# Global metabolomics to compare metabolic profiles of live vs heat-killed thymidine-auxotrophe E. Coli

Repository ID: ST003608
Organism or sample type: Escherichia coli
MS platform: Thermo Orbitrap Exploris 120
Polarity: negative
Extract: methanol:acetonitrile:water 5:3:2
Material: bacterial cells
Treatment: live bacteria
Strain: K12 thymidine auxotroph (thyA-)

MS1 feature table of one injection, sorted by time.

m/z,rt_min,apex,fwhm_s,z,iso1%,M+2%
623.215,3.14,1.4e5,7,-,-,-
684.550,3.14,1.3e5,7,-,-,-
365.237,3.14,1.1e5,2,-,-,-
169.389,3.14,1.1e5,2,-,-,-
156.866,3.14,1.0e5,5,-,-,-
604.354,3.14,1.0e5,4,-,-,-
798.559,3.14,5.8e4,2,-,-,-
821.567,3.14,1.2e5,4,-,-,-
816.497,3.14,9.7e4,2,-,-,-
730.602,3.14,9.2e4,9,-,-,-
744.547,3.14,8.5e4,2,-,-,-
659.057,3.14,6.2e4,2,-,-,-
93.021,3.15,3.3e5,2,-,-,-
559.308,3.15,1.5e5,5,-,-,-
661.359,3.15,1.2e5,3,-,-,-
138.020,3.15,8.0e4,2,-,-,-
377.299,3.15,1.2e5,13,-,-,-
701.538,3.15,1.1e5,3,-,-,-
501.248,3.15,1.1e5,14,-,-,-
266.151,3.15,1.0e5,10,-,-,-
91.816,3.15,1.0e5,1,-,-,-
239.094,3.15,6.0e4,3,-,-,-
597.447,3.16,1.7e5,6,-,-,-
134.897,3.16,1.6e5,1,-,-,-
351.087,3.16,1.1e5,3,-,-,-
136.026,3.16,8.1e4,6,-,-,-
500.253,3.16,6.5e4,2,-,-,-
407.266,3.16,6.4e4,2,-,-,-
697.594,3.16,6.3e5,18,-,-,-
669.298,3.16,1.7e5,6,-,-,-
127.341,3.16,1.7e5,3,-,-,-
703.597,3.16,1.3e5,5,-,-,-
134.865,3.16,1.1e5,4,-,-,-
118.016,3.16,1.0e5,4,-,-,-
179.071,3.16,9.3e4,2,-,-,-
504.211,3.16,9.1e4,5,-,-,-
509.386,3.17,4.2e5,38,-,-,-
694.270,3.17,1.2e5,5,-,-,-
547.235,3.17,1.1e5,2,-,-,-
115.004,3.17,8.4e4,2,-,-,-
